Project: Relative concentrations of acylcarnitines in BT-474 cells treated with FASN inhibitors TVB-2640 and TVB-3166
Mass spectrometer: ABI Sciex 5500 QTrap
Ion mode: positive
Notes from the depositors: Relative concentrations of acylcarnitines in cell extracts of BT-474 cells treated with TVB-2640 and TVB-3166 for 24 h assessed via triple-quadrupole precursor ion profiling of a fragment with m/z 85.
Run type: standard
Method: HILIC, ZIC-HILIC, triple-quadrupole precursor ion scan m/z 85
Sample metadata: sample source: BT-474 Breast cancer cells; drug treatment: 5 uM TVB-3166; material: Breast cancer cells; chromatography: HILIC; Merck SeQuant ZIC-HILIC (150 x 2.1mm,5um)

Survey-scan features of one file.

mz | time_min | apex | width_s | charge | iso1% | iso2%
86.096 | 4.40 | 1.4e6 | 12 | - | - | -
69.070 | 4.40 | 1.3e6 | 11 | - | - | -
122.027 | 5.50 | 1.4e6 | 55 | - | - | -
90.055 | 6.29 | 6.6e6 | 13 | - | - | -
90.055 | 6.70 | 3.8e6 | 12 | - | - | -
76.039 | 6.90 | 2.0e5 | 16 | - | - | -
122.027 | 10.38 | 1.9e6 | 134 | - | - | -
60.080 | 10.61 | 2.0e5 | 17 | - | - | -
